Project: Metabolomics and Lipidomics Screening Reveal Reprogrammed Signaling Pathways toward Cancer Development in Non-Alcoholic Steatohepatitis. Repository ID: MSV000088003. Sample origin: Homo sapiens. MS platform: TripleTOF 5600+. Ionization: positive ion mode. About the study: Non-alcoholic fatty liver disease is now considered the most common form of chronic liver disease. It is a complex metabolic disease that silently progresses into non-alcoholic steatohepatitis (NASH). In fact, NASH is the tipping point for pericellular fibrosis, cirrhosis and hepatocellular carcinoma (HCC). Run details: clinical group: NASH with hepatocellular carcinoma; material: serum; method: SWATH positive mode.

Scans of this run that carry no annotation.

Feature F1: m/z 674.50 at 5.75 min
strong (>30%): 226.022 241.995 341.020 342.013 355.069 429.089 430.089 431.088 651.259 662.247
medium (5-30%): 221.084 266.993 356.067 384.241 432.070 583.743 654.817 659.284

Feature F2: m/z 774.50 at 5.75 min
strong (>30%): 112.897 226.035 281.055 735.815 755.226 758.199 758.283 759.217 759.431 760.186 760.237 761.195 763.227
medium (5-30%): 204.042 241.999 552.170 598.089 758.247

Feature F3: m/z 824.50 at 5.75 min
strong (>30%): 242.000 803.879 813.351 813.564 821.887
medium (5-30%): 226.030 281.052 355.071 357.915 431.847 479.019 652.965 727.789 802.117 803.049 804.598 817.121 822.556

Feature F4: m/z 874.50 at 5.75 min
strong (>30%): 241.993 859.856 860.312 861.857 864.305 864.845
medium (5-30%): 112.896 449.361 813.766 818.559 840.261 855.087 865.401 866.299 870.356 871.482 872.174 872.670

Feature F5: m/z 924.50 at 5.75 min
strong (>30%): 498.183 611.229 723.260 740.288 741.279 869.325 922.005
medium (5-30%): 497.197 612.262 677.233 722.302 817.254 852.273 853.323 870.290 906.251 908.252 909.283

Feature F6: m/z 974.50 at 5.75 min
strong (>30%): 944.355 945.361 966.340 967.339
medium (5-30%): 869.331 870.325 927.339 946.362 961.417 962.388 968.336 969.328
weak (<5%): 226.023 241.993 740.280 741.296 944.269 967.072

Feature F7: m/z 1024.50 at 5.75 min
strong (>30%): 112.891 1004.298 1005.279 1005.342 1010.303 1011.366
medium (5-30%): 114.895 844.901 940.415 1006.300 1006.360 1007.342 1011.268 1011.865 1018.394 1020.256 1021.253
weak (<5%): 242.000

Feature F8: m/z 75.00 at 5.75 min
strong (>30%): 56.050 59.050
medium (5-30%): 53.002 53.039 55.055 58.031 58.067 60.042 60.080 61.034 69.043 70.063 72.082
weak (<5%): 54.040 57.036 57.053 72.043 73.064

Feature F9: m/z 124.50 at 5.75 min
strong (>30%): 56.050 58.065 77.038 100.076 103.054 118.087 120.081
medium (5-30%): 55.055 59.049 59.071 65.039 70.065 72.080 73.065 82.067 91.053 93.063 121.086

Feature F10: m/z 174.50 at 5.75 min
strong (>30%): 120.079
medium (5-30%): 70.064 77.038 86.095 89.060 91.053 93.068 103.053 105.068 112.076 121.083 127.122 133.066 166.086
weak (<5%): 79.053 116.068 158.082 162.110

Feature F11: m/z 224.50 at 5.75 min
strong (>30%): 87.044 89.060 103.039 125.006 149.023 163.097 185.027 195.122 205.158 209.101 217.105
medium (5-30%): 59.051 133.087 146.059 147.048 191.091 205.100 218.109

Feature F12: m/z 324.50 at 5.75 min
strong (>30%): 120.079 166.086 180.063 180.087 197.928 226.023 229.107 302.208 305.120 310.131 319.131 321.101 321.141
medium (5-30%): 151.089 210.054 295.141 301.134 311.129

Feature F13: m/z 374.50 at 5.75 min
strong (>30%): 149.025 267.000 355.069 356.071 363.165 371.101
medium (5-30%): 73.046 129.056 195.111 202.047 210.049 268.001 268.998 341.185 357.073 364.175 365.140 372.103

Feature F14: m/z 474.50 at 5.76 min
strong (>30%): 147.066 221.085 341.019 429.089 445.120 446.125 447.118
medium (5-30%): 207.033 226.028 281.052 295.104 342.019 343.015 369.120 430.090 431.090 459.176 462.152

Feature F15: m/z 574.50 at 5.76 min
strong (>30%): 221.087 226.030 242.001 269.040 370.130 397.112 551.221 552.134 554.217 555.197 558.178 558.236 562.250 565.249 569.222 571.189 571.238 572.347

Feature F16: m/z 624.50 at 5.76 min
strong (>30%): 355.074 356.073 610.183 611.192 612.182
medium (5-30%): 221.086 242.002 266.996 269.042 281.051 326.963 357.068 371.101 400.992 577.130 608.333 613.180 614.183

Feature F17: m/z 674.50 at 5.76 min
strong (>30%): 241.995 341.020 355.066 429.083 431.094 661.425 665.111 665.323 669.691 670.194
medium (5-30%): 221.082 281.175 430.089 661.027 661.957 663.273 663.673 664.263

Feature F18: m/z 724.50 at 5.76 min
strong (>30%): 112.895 242.000 401.008 443.063 556.580 596.133 673.609 697.104 699.425 699.597 701.260 702.240 707.516
medium (5-30%): 226.010 320.720 503.087 507.983 554.134

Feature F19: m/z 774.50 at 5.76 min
strong (>30%): 242.001 758.211 758.432 759.232 760.235 761.228 765.414
medium (5-30%): 112.897 281.059 503.115 506.009 594.142 753.412 755.949 758.268 759.310 760.289 764.313

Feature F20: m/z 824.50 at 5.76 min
strong (>30%): 803.897 808.373 811.374 817.655 818.289 821.901
medium (5-30%): 226.027 241.997 355.080 802.898 805.887 813.387 814.234 814.355 820.225 821.403 822.678 822.928

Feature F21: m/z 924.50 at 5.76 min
strong (>30%): 740.286 741.288 742.269 852.291 869.319 870.325 871.335
medium (5-30%): 241.995 546.156 611.253 677.229 854.286 862.322 906.263 907.283 909.351 911.306 922.002

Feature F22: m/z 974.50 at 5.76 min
strong (>30%): 966.344 967.345
medium (5-30%): 944.358 945.352 946.365 957.503 968.353 969.354
weak (<5%): 741.293 870.321 884.291 945.443 947.276 956.679 959.792 960.059 961.499 962.936

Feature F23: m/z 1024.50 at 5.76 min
strong (>30%): 1004.317 1006.299 1009.132 1010.177 1010.319 1021.286
medium (5-30%): 112.895 114.892 985.353 998.260 1005.262 1005.301 1010.465 1012.059 1012.819 1014.082 1016.467 1020.266

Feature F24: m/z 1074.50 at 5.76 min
strong (>30%): 112.894 211.089 241.993 912.114 952.987 1052.976 1054.791 1056.599 1057.467 1062.994 1063.335 1065.017 1065.219 1065.285 1069.381 1071.340 1072.029 1072.440

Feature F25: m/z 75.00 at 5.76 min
strong (>30%): 56.050 59.050
medium (5-30%): 53.003 53.039 55.019 55.055 60.046 61.030 69.045 70.064 72.080
weak (<5%): 54.033 57.033 57.055 58.064 60.081 65.038 72.043

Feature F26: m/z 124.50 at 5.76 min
strong (>30%): 56.049 58.064 77.038 100.074 103.053 118.086 120.079
medium (5-30%): 55.054 59.048 65.037 70.063 72.079 73.064 79.053 82.064 91.053 121.028 122.096

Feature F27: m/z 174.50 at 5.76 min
strong (>30%): 120.081
medium (5-30%): 69.070 70.066 77.038 79.054 86.098 89.061 91.054 103.053 105.070 112.077 116.071 121.084 127.125 133.067 133.087 166.088
weak (<5%): 158.083

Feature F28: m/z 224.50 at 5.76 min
strong (>30%): 103.037 125.005 149.023 163.097 185.027 191.092 195.124 205.158 209.104 217.105
medium (5-30%): 81.032 87.043 89.058 133.086 147.048 203.055 219.173 220.181

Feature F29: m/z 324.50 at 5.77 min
strong (>30%): 120.079 166.087 173.131 180.081 210.052 239.153 301.145 302.209 303.106 305.124 307.084 310.133 311.127 317.112 319.139 321.104 321.142 321.907

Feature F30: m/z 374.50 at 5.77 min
strong (>30%): 149.023 266.998 355.070 363.162 371.100
medium (5-30%): 195.108 202.045 210.048 218.015 267.994 281.047 341.178 353.138 356.071 357.066 358.069 365.126 372.099

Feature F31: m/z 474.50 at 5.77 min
strong (>30%): 147.066 221.086 341.018 342.019 429.089 445.120 446.127 447.115
medium (5-30%): 207.034 269.037 281.051 295.106 343.013 369.121 430.096 431.090 462.151 463.140

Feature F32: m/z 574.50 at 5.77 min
strong (>30%): 112.894 218.021 221.083 241.996 253.069 269.025 355.066 357.148 371.110 381.104 551.216 553.225 554.214 554.546 556.100 558.246 569.389 571.217

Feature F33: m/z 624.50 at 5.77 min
strong (>30%): 355.070 610.182 611.181 612.187
medium (5-30%): 221.084 266.995 268.993 281.045 283.043 295.095 356.070 357.069 358.066 400.986 593.157 608.238 613.178 614.180

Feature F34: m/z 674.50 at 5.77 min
strong (>30%): 241.999 341.017 355.070 429.087 430.094 431.084 655.125 657.122 664.765 670.192
medium (5-30%): 112.896 147.061 211.085 221.083 264.843 369.127 600.161 665.493

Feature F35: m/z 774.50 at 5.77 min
strong (>30%): 758.228 760.219 760.421 761.218 772.149
medium (5-30%): 112.895 242.008 355.064 356.072 429.075 587.082 751.285 758.378 759.173 759.252 760.255 765.273 769.459

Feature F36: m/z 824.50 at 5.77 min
strong (>30%): 656.902 803.894 821.878
medium (5-30%): 112.895 241.999 469.015 538.591 764.602 786.404 801.222 803.426 803.678 804.180 804.897 806.800 814.448 819.789 822.911

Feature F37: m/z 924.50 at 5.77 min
strong (>30%): 740.288 741.272 869.320 870.322
medium (5-30%): 497.194 611.226 677.221 723.243 742.280 852.307 853.276 871.330 872.329 908.255 909.334 916.380 919.093 921.993

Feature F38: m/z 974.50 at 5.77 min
strong (>30%): 944.363 945.370 966.347 967.343
medium (5-30%): 740.281 741.295 869.340 870.332 928.334 946.367 968.339
weak (<5%): 853.319 948.359 961.404 963.369 968.425 969.270 969.359

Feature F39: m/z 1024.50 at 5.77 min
strong (>30%): 1001.457 1003.000 1004.267 1004.308 1005.288 1006.286 1008.975 1010.310 1011.317 1020.247
medium (5-30%): 241.995 966.401 1004.821 1013.731 1014.469 1016.188 1018.481 1021.354

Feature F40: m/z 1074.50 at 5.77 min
strong (>30%): 242.008 859.838 1020.938 1030.858 1051.249 1054.392 1055.365 1058.207 1059.220 1060.500 1061.213 1061.793 1065.216 1067.733 1068.241 1070.869 1071.733 1072.903

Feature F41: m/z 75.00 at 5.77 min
strong (>30%): 56.048 59.049
medium (5-30%): 53.002 53.037 55.053 57.032 60.047 69.045 70.064 72.079
weak (<5%): 51.023 54.032 58.029 58.063 60.080 61.038 65.035 72.043

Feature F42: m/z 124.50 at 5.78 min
strong (>30%): 58.064 59.049 77.037 100.073 103.052 118.084 120.078
medium (5-30%): 51.021 56.048 59.070 65.038 70.064 73.063 79.051 91.052 107.076 121.026 121.085

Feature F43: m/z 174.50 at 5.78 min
strong (>30%): 70.064 120.081
medium (5-30%): 77.039 86.095 89.059 91.054 103.054 105.068 112.075 116.070 121.085 127.123 133.063 135.046 149.024 158.083 163.047 166.086

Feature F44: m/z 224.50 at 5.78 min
strong (>30%): 103.039 125.006 149.024 163.097 185.028 195.123 205.161 209.103 217.106
medium (5-30%): 87.045 89.060 133.086 147.052 159.070 177.065 191.091 219.171 220.184

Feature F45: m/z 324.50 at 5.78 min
strong (>30%): 120.079 158.082 166.084 173.127 180.086 182.076 202.072 217.106 295.142 301.136 302.208 303.099 305.128 310.123 313.130 319.132 321.099 321.147

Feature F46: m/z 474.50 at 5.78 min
strong (>30%): 147.066 207.035 221.085 269.042 281.053 341.023 342.020 429.086 445.122 446.126
medium (5-30%): 253.069 343.013 369.126 430.094 431.087 447.126 459.172 462.157

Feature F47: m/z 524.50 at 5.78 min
strong (>30%): 281.050 415.039 503.113 519.140 521.130
medium (5-30%): 147.062 221.084 282.050 295.100 341.021 489.307 504.120 506.332 507.350 511.185 517.220 520.146 522.127

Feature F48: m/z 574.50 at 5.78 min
strong (>30%): 221.084 223.082 253.064 355.073 369.112 381.108 472.029 534.205 550.211 551.210 552.227 553.197 555.114 556.150 557.146 564.322 565.337 566.173

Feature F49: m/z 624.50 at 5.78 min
strong (>30%): 355.068 610.183 611.188 612.183
medium (5-30%): 221.083 253.070 281.055 356.072 357.068 608.344 609.336 613.180 614.178 616.334 621.260
weak (<5%): 282.048 432.132 615.190

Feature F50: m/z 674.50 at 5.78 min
strong (>30%): 241.999 341.022 355.072 429.092 430.088 670.701
medium (5-30%): 112.896 221.087 226.022 253.069 281.055 343.022 431.092 489.048 520.978 523.876 659.669 662.319

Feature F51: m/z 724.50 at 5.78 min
strong (>30%): 112.895 242.000 269.039 713.168
medium (5-30%): 114.895 151.044 211.085 233.991 246.993 358.040 371.112 547.957 560.945 580.128 703.025 705.863 712.403 721.186

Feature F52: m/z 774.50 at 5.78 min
strong (>30%): 281.048 756.262 758.222 759.235 759.379 760.227 761.246
medium (5-30%): 223.015 241.997 503.100 504.111 568.119 752.543 758.312 758.412 759.171 760.296 766.151

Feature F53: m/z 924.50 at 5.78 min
strong (>30%): 740.286 741.275 742.264 869.324 870.333 908.253
medium (5-30%): 497.206 563.188 594.216 612.232 722.304 723.269 836.286 852.303 870.302 910.332 912.290 922.018

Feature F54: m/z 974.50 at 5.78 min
strong (>30%): 944.356 945.367 966.339 967.317 968.346
medium (5-30%): 611.237 740.292 869.328 870.335 926.319 927.330 941.546 946.357 947.365 967.364 969.342
weak (<5%): 211.078 612.218

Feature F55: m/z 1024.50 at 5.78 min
strong (>30%): 1004.340 1005.300 1005.464 1006.310 1010.331 1011.304
medium (5-30%): 610.116 984.838 1001.232 1005.270 1007.325 1007.686 1008.211 1009.422 1011.353 1012.404 1020.251 1022.553

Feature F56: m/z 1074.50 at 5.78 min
strong (>30%): 112.896 242.000 896.544 977.459 1001.451 1051.462 1054.221 1054.299 1058.255 1058.591 1060.158 1062.799 1066.195 1070.832 1071.241 1072.087
medium (5-30%): 881.688 1063.241

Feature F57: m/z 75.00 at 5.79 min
strong (>30%): 56.048 59.049
medium (5-30%): 53.001 53.038 55.053 60.048 61.032 69.043 70.064 72.079
weak (<5%): 51.022 54.034 57.031 58.030 60.080 65.037 68.996

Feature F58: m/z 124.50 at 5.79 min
strong (>30%): 58.065 77.038 100.074 103.053 118.086 120.079
medium (5-30%): 55.054 56.049 59.048 59.071 65.038 70.065 73.063 82.065 91.054 93.064 101.075 121.084

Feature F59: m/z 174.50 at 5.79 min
strong (>30%): 70.064 120.079
medium (5-30%): 69.069 77.037 86.095 89.058 91.052 103.053 105.068 112.074 121.083 127.122 133.069 138.064 149.022 158.080 163.058 166.086

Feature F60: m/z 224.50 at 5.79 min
strong (>30%): 87.043 89.058 103.038 125.005 149.022 163.095 185.026 195.121 205.159 209.100 217.104
medium (5-30%): 93.069 111.044 133.085 139.022 177.123 191.094 220.183

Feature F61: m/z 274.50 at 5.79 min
strong (>30%): 149.022
medium (5-30%): 150.026 150.076 205.085 253.066 269.038
weak (<5%): 57.069 121.028 151.092 181.077 226.022 251.195 252.155 257.098 258.112 263.104 267.145 271.190

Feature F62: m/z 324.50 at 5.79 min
strong (>30%): 120.079 166.086 173.126 180.061 180.086 195.118 301.135 302.206 303.098 305.121 307.077 307.142 309.141 310.123 317.110 319.136 321.112 322.145

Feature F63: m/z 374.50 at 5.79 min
strong (>30%): 149.022 267.000 355.068 356.071 363.165 371.100
medium (5-30%): 73.046 195.110 202.045 210.050 218.019 268.000 281.049 341.185 351.101 357.068 365.129 372.101

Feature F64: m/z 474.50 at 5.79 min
strong (>30%): 341.017 342.019 429.091 445.120 446.124
medium (5-30%): 147.067 207.032 221.084 269.042 281.052 295.105 343.019 369.121 430.094 431.089 447.121 462.152 467.179

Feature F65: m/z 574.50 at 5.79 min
strong (>30%): 112.895 207.037 222.093 223.081 226.027 233.992 253.066 269.039 379.087 534.169 551.221 554.163 554.249 556.242 559.228 562.204 566.196 572.327

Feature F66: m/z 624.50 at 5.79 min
strong (>30%): 355.073 610.181 611.189 612.182
medium (5-30%): 221.089 253.069 267.001 281.052 282.056 356.070 357.074 400.981 607.248 608.354 613.187 614.177 615.157 616.285

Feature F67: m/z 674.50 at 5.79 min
strong (>30%): 112.897 207.028 269.040 341.026 355.071 371.106 429.088 430.086 551.815 663.632
medium (5-30%): 221.086 281.058 342.013 652.124 658.465 663.245 667.592 672.220

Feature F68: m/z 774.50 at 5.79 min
strong (>30%): 758.224 758.399 759.207 761.205
medium (5-30%): 211.080 274.093 281.047 429.082 503.110 504.100 505.106 755.587 759.408 760.196 760.239 760.445 763.195 764.372

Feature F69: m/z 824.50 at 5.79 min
strong (>30%): 803.871 821.873
medium (5-30%): 112.891 114.887 242.001 555.710 602.601 630.314 649.116 728.097 803.906 806.277 813.337 817.391 820.750 821.397 822.604 824.488

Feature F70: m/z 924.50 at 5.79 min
strong (>30%): 723.274 740.289 741.288 852.320 853.288 869.341 870.334
medium (5-30%): 211.089 480.172 611.243 612.214 742.286 851.296 906.273 908.244 909.261 920.509 921.999

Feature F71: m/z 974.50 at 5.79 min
strong (>30%): 944.363 966.332 967.337
medium (5-30%): 869.314 941.377 945.358 946.371 968.355 969.342
weak (<5%): 114.893 740.301 852.322 927.311 958.429 966.759 968.286 969.185 972.820

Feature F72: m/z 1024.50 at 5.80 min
strong (>30%): 1004.300 1005.291 1011.307 1012.332
medium (5-30%): 233.990 858.452 880.310 957.761 958.224 994.407 1002.439 1003.361 1006.342 1007.552 1010.287 1010.818 1014.445 1021.279

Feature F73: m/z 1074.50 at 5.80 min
strong (>30%): 916.486 972.062 1020.246 1026.318 1036.591 1037.555 1054.264 1055.592 1057.075 1057.263 1057.516 1059.491 1060.154 1064.223 1066.771 1067.583 1071.361 1071.547

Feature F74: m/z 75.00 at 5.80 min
strong (>30%): 56.049 59.049
medium (5-30%): 51.023 53.001 53.039 55.054 60.046 61.027 65.039 69.043 70.064 72.078
weak (<5%): 57.034 57.057 58.028 60.080 67.043
